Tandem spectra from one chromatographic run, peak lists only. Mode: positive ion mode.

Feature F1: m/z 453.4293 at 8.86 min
strong (>30%): 173.1315 175.1129 191.1058 195.1177 210.1121 221.1960 226.1668 244.1423 273.2276 275.2759 282.0868 288.0390 292.3006 300.1762 312.2973 320.1355 348.3121 351.2767 367.2981 393.1574 395.2338 406.3368 407.3616 415.2407 451.2267 451.2986 451.3362 451.4945

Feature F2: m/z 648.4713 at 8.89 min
strong (>30%): 178.1314 187.1477 235.1151 250.1286 271.1672 277.2098 315.1992 317.1529 328.1830 331.2988 351.3042 365.2909 369.3144 394.3227 397.3418 419.2302 425.3144 477.2488 549.4869 555.3380 568.4103 573.3828 590.4078 620.3411 630.3650 646.4336 646.4639 646.5162

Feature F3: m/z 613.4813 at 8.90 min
strong (>30%): 610.3235 611.3194 611.3494
medium (5-30%): 205.0961 205.1349 211.0971 217.2053 219.1266 237.1294 237.2207 239.1843 244.1108 247.1234 274.1729 279.2239 294.1373 299.1992 317.1425 340.2068 359.2133 360.1809 362.1999 378.1835 402.2132 417.2669 487.4516 521.4391 611.4292

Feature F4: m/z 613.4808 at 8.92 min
strong (>30%): 211.0938 244.1090 360.1800 610.3417 611.3420 613.4853
medium (5-30%): 205.1006 210.1006 238.1425 245.1850 248.1234 250.1458 259.2500 303.2350 308.1407 310.3099 321.2552 332.2904 361.1322 361.1743 362.1986 364.1706 494.2609 498.3982 515.4087 539.4670 598.2739 611.4390

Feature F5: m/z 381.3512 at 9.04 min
strong (>30%): 213.1636 381.3535
medium (5-30%): 185.1315 189.1677 193.1957 199.1502 204.1740 212.1522 214.1645 215.1439 221.2241 222.0467 223.1312 225.1678 241.2006 243.1787 249.0867 271.1833 273.1443 282.2785 315.3051 337.2185 337.2528 347.2963 361.2932 364.3561 367.2976 379.3153

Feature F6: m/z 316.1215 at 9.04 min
strong (>30%): 260.0594 262.0541 316.1228
medium (5-30%): 196.0718 197.0859 217.0285 224.0733 261.0622 262.1259 263.0559 291.0594 300.0864
weak (<5%): 187.1073 218.0567 234.0547 253.1430 261.8233 262.7178 269.0394 273.1446 274.1152 301.0946 302.0779 306.0845 314.2664

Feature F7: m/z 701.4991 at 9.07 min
strong (>30%): 699.4761 701.4940
medium (5-30%): 279.2736 349.2346 547.3592 603.5412 604.4568 604.5351 699.9860
weak (<5%): 184.0807 193.1052 197.1309 229.1398 275.1626 289.1807 292.2354 313.1725 319.2276 331.2284 375.2504 409.3241 561.4933 563.3762 564.5029 603.4017 643.4404 698.4261 699.3917

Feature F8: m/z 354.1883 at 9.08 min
strong (>30%): 228.0485 354.1893
medium (5-30%): 229.0501 230.0390 244.0875 245.0373 268.0792 279.1761 315.0907 331.3025 335.1794
weak (<5%): 237.1214 271.2434 282.1553 312.2312 352.1926

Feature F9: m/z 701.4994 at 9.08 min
strong (>30%): 699.4742 701.4950
medium (5-30%): 259.2092 277.2104 299.2010 319.2252 547.3584 563.5084 603.5306 604.5392 699.6169 699.9791
weak (<5%): 185.0935 245.2027 267.0045 268.1790 292.0797 347.2224 349.2307 405.2675 561.4882 564.5088 580.2848 655.4857 662.4769 668.4401 682.4900 684.3308

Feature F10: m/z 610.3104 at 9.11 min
strong (>30%): 547.2713 607.2891 608.2954 610.3098
medium (5-30%): 244.1104 245.1181 355.0714 360.1742 364.1674 378.1861 480.2359 494.2514 548.2725 549.2747
weak (<5%): 231.1146 243.1040 258.1294 266.1395 281.0500 300.0659 365.1729 460.2256 495.2443 507.3599 576.2650 579.2732 608.3976 608.4652

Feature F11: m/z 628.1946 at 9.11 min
strong (>30%): 223.0621 225.0429 266.1382 285.0080 299.0596 355.0698 356.0700
medium (5-30%): 207.0306 224.0652 244.1123 245.0920 266.9976 267.1374 277.2117 281.0510 286.0117 300.0654 301.0594 341.0139 357.0677 359.0303 360.0239 361.1798 373.0849 463.3022 625.3319 625.3673 626.3333

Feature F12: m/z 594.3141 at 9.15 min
strong (>30%): 594.3137
medium (5-30%): 244.1105 592.3885
weak (<5%): 193.1233 209.1295 216.0931 218.1006 221.1571 227.1445 230.0995 231.1160 235.1179 236.1292 245.1158 245.1333 285.1230 297.2989 349.1477 350.1548 364.1797 381.2001 457.1968 532.3646 533.2475 578.5899 591.3788 591.4226 592.2975

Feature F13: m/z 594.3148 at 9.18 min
strong (>30%): 594.3146
weak (<5%): 244.1133 245.1149 360.1804 478.2527 592.4734

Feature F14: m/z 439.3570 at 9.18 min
strong (>30%): 439.3606
medium (5-30%): 189.1640 233.1919 283.2023 287.2359
weak (<5%): 174.1362 175.1510 185.1277 191.1404 193.1573 199.1439 201.0880 209.1756 216.1863 229.2301 233.1588 234.1931 239.1843 245.1736 247.1587 256.2681 275.1968 281.2386 293.2100 301.2167 367.2990 407.2629 437.3298

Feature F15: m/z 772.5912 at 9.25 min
strong (>30%): 184.0741 300.2883
medium (5-30%): 185.0757 231.2179 245.2249 257.2269 274.2520 275.2396 276.2400 282.2769 292.2626 293.2629 301.2916 310.2733 556.5117 574.5234 575.5165 592.5308 756.5538 769.5652
weak (<5%): 187.1506 247.1359 345.1715 493.2229 577.5057 741.3574 770.3475 770.6241

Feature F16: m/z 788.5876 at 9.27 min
strong (>30%): 184.0737
medium (5-30%): 171.1136 185.0734 186.0755 246.2054 257.2276 268.2581 273.2226 275.2430 277.2266 290.2473 315.1890 364.3676 391.2891 417.2672 423.2144 447.3466 453.3739 492.2611 573.4874 574.5175 641.4462 770.5912 785.5559 786.3441 786.4404 786.5338 786.5851

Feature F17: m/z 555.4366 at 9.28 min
strong (>30%): 236.1275 254.1370
medium (5-30%): 190.1228 191.1050 208.1333 209.1196 218.1175 237.1345 255.1444 498.3576
weak (<5%): 180.1372 182.1292 192.1117 206.1216 217.1142 219.1289 234.1107 238.1350 252.1254 272.1479 285.0152 286.0255 303.1623 386.2282 391.2828 446.2503 538.4449 540.4549

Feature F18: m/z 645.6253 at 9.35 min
strong (>30%): 312.3239 334.3066
medium (5-30%): 306.2065 321.2040 335.3103 451.3198 471.3452 533.3255 585.3972 643.4498
weak (<5%): 187.1530 219.0777 243.1183 251.0958 259.1049 280.1792 281.1395 332.3219 335.2136 336.3167 337.0985 343.2083 351.2093 392.2120 487.2736 582.3823 587.3854 642.4434

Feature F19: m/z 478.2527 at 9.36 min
strong (>30%): 478.2519
weak (<5%): 231.1182 259.1349 360.1726 361.1800 362.1974 417.3327 476.2342

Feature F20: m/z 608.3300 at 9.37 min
strong (>30%): 608.3304
medium (5-30%): 244.1121
weak (<5%): 215.1012 217.1639 222.1452 229.1258 245.1145 257.1393 258.1197 260.1146 260.1585 328.1187 364.1656 365.1754 370.1605 379.1661 381.2017 386.1873 480.2482 494.2473 497.2769 536.2457 547.2719 605.3887 605.4822 606.2882 606.4133 606.4709

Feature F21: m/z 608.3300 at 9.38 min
strong (>30%): 608.3292
medium (5-30%): 244.1128
weak (<5%): 189.0922 189.1250 217.1236 235.1296 245.1102 248.1158 258.1451 258.2343 276.1620 322.1655 336.1786 350.1518 364.1727 374.1676 378.1819 399.4012 417.4107 434.2877 492.3195 494.2466 494.3058 496.2888 605.4129 605.4841 606.3199 606.4228

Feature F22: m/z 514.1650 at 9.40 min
strong (>30%): 216.0946 231.1175 232.1174
medium (5-30%): 187.1510 203.1023 216.1432 217.1968 223.1973 225.0766 227.1544 228.0872 228.1128 230.1040 234.1312 249.0609 249.0888 250.0622 257.0592 259.1291 262.1436 262.1876 282.0426 287.1637 289.1858 445.4116 483.3929 511.3269 511.5016

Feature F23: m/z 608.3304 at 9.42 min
strong (>30%): 608.3306
medium (5-30%): 217.1211 235.1326 258.1482 276.1594 322.1673 336.1799 434.2867 606.4304
weak (<5%): 189.1306 190.1281 217.1906 234.1446 236.1319 244.1117 248.1299 277.1621 294.1711 313.2793 323.1745 337.1825 364.1729 365.1790 374.1588 382.1838 435.2871 448.3065 494.3148

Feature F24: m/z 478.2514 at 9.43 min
strong (>30%): 291.1133 347.1772 478.2510
medium (5-30%): 235.0510 292.1164 348.1782
weak (<5%): 191.1429 215.0829 236.0608 248.1479 255.2158 281.1366 289.2478 293.1180 349.1876 360.1466 360.1840 361.1762 363.2115 365.1843 367.1926 380.1883 390.1918 403.2464 404.2507 445.3943 476.2427 476.4265

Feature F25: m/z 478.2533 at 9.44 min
strong (>30%): 347.1772 478.2516
medium (5-30%): 235.0526 291.1166 292.1191 348.1767
weak (<5%): 175.0797 209.1593 222.1161 231.1184 235.1404 247.1099 291.2166 302.2138 305.1013 337.2347 342.2122 347.2458 349.1825 360.1724 361.1761 362.1865 366.1855 374.1840 381.2945 403.2387 476.2032 476.2475

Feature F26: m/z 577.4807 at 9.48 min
strong (>30%): 577.4803
medium (5-30%): 493.4227
weak (<5%): 195.0642 195.1194 207.1321 212.1272 251.0872 251.1265 251.2074 253.1034 255.2168 305.2102 315.0804 333.3386 349.1508 353.2062 465.2426 465.2794 467.2635 487.3516 494.4317 495.4941 497.2904 507.3727 510.4452 574.4041 575.4186 575.4680

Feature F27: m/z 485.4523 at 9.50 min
strong (>30%): 219.2116 237.2224
medium (5-30%): 167.1451 181.0521 181.1709 185.1306 191.1847 209.0627 213.2153 215.1437 218.0099 220.2127 223.1507 226.0655 245.2265 250.2260 251.1632 263.2375 270.1932 295.2930 308.1315 322.2219 322.2523 367.1749 417.3725 453.3354 477.3194 482.2352

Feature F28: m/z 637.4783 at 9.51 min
strong (>30%): 223.1447 251.1386 269.1502 381.2735 423.2817 441.2935 465.3329 553.4236 577.4541
medium (5-30%): 205.1469 224.1563 270.1457 311.1634 335.2063 353.2049 354.2055 363.2592 364.2697 382.2711 395.2957 424.2824 466.3364 493.4000 525.3543 607.3127 608.3246 635.2991 637.4816

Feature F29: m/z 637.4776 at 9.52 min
strong (>30%): 269.1498 311.1599 381.2729 423.2857 637.4777
medium (5-30%): 183.1415 223.1406 244.1157 251.1366 252.2380 253.1231 329.1725 335.1972 337.2687 353.2075 363.2618 382.2797 424.2876 441.2943 465.3289 466.3344 525.3503 526.3622 553.4227 554.4100 577.4517 606.3160 635.4709

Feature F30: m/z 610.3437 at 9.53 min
strong (>30%): 608.3312 610.3439
weak (<5%): 244.1126 245.1148 248.1068 249.1160 262.1227 276.1574 277.1642 304.1531 322.1638 323.1678 378.1865 379.1920 435.2926 494.2490 607.4264

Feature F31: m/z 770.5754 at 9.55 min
strong (>30%): 184.0742 290.2486 308.2554 590.5134
medium (5-30%): 181.1596 185.0746 195.0040 227.1741 246.2299 260.2370 262.2532 273.2240 278.2464 282.2796 291.2454 300.2870 309.2587 376.3214 392.3554 554.5082 561.5104 572.5010 573.4929 574.5234 591.5118 767.5760 768.4942 768.5378

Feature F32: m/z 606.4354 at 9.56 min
strong (>30%): 322.1647
medium (5-30%): 244.1137 276.1607 277.1641 304.1542 305.1566 323.1705 434.2885 435.2935 546.4142 547.4213 606.4370
weak (<5%): 189.1253 193.1221 207.1398 217.1197 230.1598 234.1514 235.1335 245.1213 258.1476 259.1529 262.1468 280.1554 324.1705 388.2845 416.2790 494.3134

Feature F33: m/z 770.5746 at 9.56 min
strong (>30%): 184.0742 278.2478 290.2462 308.2588 590.5155
medium (5-30%): 185.0818 275.2313 279.2505 282.2776 291.2316 295.1758 300.2897 309.1371 339.3119 364.3245 376.3205 392.3488 560.5096 572.5046 574.5322 577.4578 589.5182 591.5239 767.3560 767.5101 768.3415 768.4816 770.5810

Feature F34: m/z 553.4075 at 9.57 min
strong (>30%): 553.4062
medium (5-30%): 209.1130 209.1402 226.0695 239.2327 241.1389 297.1682 521.3853 537.3829 550.6295 551.3780
weak (<5%): 205.1779 210.1196 242.1418 244.1602 254.1355 270.0381 282.2816 294.2449 299.1615 300.1772 314.2949 359.0368 373.0920 468.3769 495.5022 519.4611 551.3173

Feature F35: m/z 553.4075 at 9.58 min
strong (>30%): 553.4094
medium (5-30%): 191.0656 193.0993 203.1124 204.0980 206.0433 231.0999 240.1633 241.1387 243.1597 245.1479 248.2098 255.1007 297.1787 298.1762 299.1595 313.2841 314.2701 324.1551 326.2031 416.3514 425.2277 425.3469 469.3809 521.3618 536.4171 550.6183 551.6308

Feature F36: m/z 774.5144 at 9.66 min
strong (>30%): 774.5101
medium (5-30%): 184.0734 334.1650 335.1637 714.4902 715.4937 772.4989
weak (<5%): 185.0730 233.1797 288.1608 297.1330 301.0752 307.1747 352.1835 353.1894 406.2244 455.2255 521.3593 610.3289 636.4893 713.4679 716.4921 740.3885 742.3684 758.5570 771.3744 771.5342 772.4102

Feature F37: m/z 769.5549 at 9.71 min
strong (>30%): 334.1641 352.1767
medium (5-30%): 184.0726 260.1622 270.1498 288.1573 306.1709 316.1526 317.1519 332.1507 335.1689 353.1826 366.3695 408.2406 409.2437 426.2554 464.2962 712.4893
weak (<5%): 287.1415 298.1472 307.1687 351.1650 372.2159 547.4095 577.5208 605.4047 738.3867 767.5398

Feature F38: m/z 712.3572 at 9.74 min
strong (>30%): 712.3550
medium (5-30%): 244.1116 368.2004 480.2229 575.5040 677.4589 709.4988
weak (<5%): 179.1169 196.1326 227.1260 231.1137 233.1025 236.1159 239.1527 245.1133 245.2250 267.0781 298.2854 369.2021 381.2749 393.2415 466.2134 479.2223 480.3274 573.4787 596.2884 710.3295 710.3696

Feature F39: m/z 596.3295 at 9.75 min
strong (>30%): 264.1234 594.3135 596.3276
medium (5-30%): 236.1269 244.1125 262.1097 282.1317
weak (<5%): 191.1234 192.1395 206.1162 212.1443 220.0986 225.0757 234.1146 238.1058 238.1421 265.1317 283.1305 412.3556 426.3241 484.4070 495.3512 576.3384 593.2765 593.3996 594.4111 594.4636 594.6004

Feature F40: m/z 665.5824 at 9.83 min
strong (>30%): 308.1453 333.2920 351.3007 352.2896 369.3101 387.3227 663.5043 665.5761
medium (5-30%): 174.1047 187.1209 199.1167 217.1266 257.1953 261.1491 283.1344 334.2869 345.1858 347.3070 365.3204 377.2399 377.3341 384.3357 411.3580 468.2708 491.3813 632.5087 662.4742 663.4626

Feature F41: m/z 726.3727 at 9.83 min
strong (>30%): 589.5187 726.3724
medium (5-30%): 231.1193 360.1768 471.2770 478.2444 603.5376 604.5371 691.4742 692.4807 723.5009 724.3821 724.4969
weak (<5%): 184.0733 221.0484 244.1103 245.0989 306.2784 336.1394 374.1956 396.3320 476.2341 492.3142 555.3268 691.5202 693.4966 708.3640 722.4866

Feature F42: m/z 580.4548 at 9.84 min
strong (>30%): 190.1210 236.1317 237.1339 264.1196 307.1123 363.1703 364.1801 365.1779
medium (5-30%): 190.0838 192.1348 193.1309 219.1309 220.0961 234.1088 238.0777 257.1295 261.2467 263.1100 265.1237 282.1312 282.2759 309.1131 423.3730 497.2830 546.4326 577.4595 578.5490 580.4523

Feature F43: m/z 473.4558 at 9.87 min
strong (>30%): 308.2157 317.3188 401.4131
medium (5-30%): 185.0968 191.1847 195.0790 203.1116 205.1944 214.0885 222.1213 231.0990 247.2435 265.2301 289.2887 295.2231 321.3201 331.3369 332.3401 333.3508 335.3268 360.3698 402.4199 414.3177 419.4179 430.3617 444.2424 456.3913 471.3333

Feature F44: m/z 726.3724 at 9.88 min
strong (>30%): 726.3719
medium (5-30%): 244.1124 589.5181 692.4771 724.3604
weak (<5%): 221.0394 231.1128 239.0551 245.1111 246.1479 261.0907 265.1581 360.1699 477.2451 480.2345 494.2449 495.2365 503.3949 596.2863 603.5294 610.3056 610.4094 611.3254 612.3768 625.5152 691.4766 723.5117 724.5007

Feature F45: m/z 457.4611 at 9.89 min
strong (>30%): 319.3347 403.4292
medium (5-30%): 179.1757 187.1464 201.1607 203.1053 207.1224 219.1193 230.1532 233.1896 236.1588 250.1894 256.2784 261.1606 264.1883 277.2791 290.2025 291.2961 301.2627 396.3352 398.2893 405.4505 424.4379 428.3357 432.3296 436.4765 455.2365 455.3372

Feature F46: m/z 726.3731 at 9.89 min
strong (>30%): 726.3745
medium (5-30%): 241.0688 244.1108 360.1786 589.5247
weak (<5%): 245.1116 246.1152 261.1152 336.1386 364.1666 411.3661 480.2295 494.2474 495.2367 519.3699 564.4999 596.2986 610.3091 611.3176 625.5205 626.5192 691.4955 692.4780 708.3696 723.5202 724.3846 724.5076 724.5731

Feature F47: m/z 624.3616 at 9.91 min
strong (>30%): 622.3472 624.3652
medium (5-30%): 244.1148 592.3015 622.0358
weak (<5%): 211.0549 224.1056 239.2375 245.1206 249.1857 253.1530 255.1514 258.1186 313.2719 336.3167 338.3413 341.2109 346.3467 348.2165 352.2697 355.0800 360.1736 361.1765 375.1154 378.1841 593.3033 622.4600 622.5270

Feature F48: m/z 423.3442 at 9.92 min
strong (>30%): 423.3445
medium (5-30%): 190.0787 191.1814 235.1537 255.2106 296.3053 406.3512 421.3464
weak (<5%): 178.1055 187.1120 225.1803 245.2258 249.1626 249.1757 259.1512 269.7843 273.2777 285.2236 285.2713 288.0457 292.0263 293.3028 313.2459 321.2266 330.3152 368.2326 405.4374 408.3232

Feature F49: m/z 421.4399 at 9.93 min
strong (>30%): 283.2612 284.2722
medium (5-30%): 176.0739 179.1798 201.1684 207.2095 214.0968 215.1100 221.0529 221.2279 227.1871 244.1091 259.2422 273.1772 285.2622 298.0722 299.1581 308.3303 330.1159 336.2224 349.3555 366.3254 376.3495 391.3440 404.4406 406.2573 419.2440 419.4050

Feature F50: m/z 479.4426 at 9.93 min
strong (>30%): 479.4432
medium (5-30%): 177.0917 182.0094 183.0333 186.0992 187.0923 191.0589 229.2703 232.1514 234.1806 245.1518 247.1358 249.1476 259.1964 299.0623 312.2450 313.2513 341.2124 342.0760 365.2818 399.3600 403.3604 423.3746 445.3674 446.3689 459.2868 477.2558 477.3635

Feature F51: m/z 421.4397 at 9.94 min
strong (>30%): 196.0689 283.2670 284.2665 403.4344
medium (5-30%): 171.1156 181.0882 183.1152 185.1047 187.1076 193.1180 193.1935 209.1327 211.1468 222.2354 231.0933 234.2272 235.2479 247.0732 250.0796 255.1740 289.2864 298.0685 302.2914 323.2707 326.2857 356.3339 389.2923 403.3486

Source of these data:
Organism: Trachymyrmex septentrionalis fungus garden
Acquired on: maXis
Sample: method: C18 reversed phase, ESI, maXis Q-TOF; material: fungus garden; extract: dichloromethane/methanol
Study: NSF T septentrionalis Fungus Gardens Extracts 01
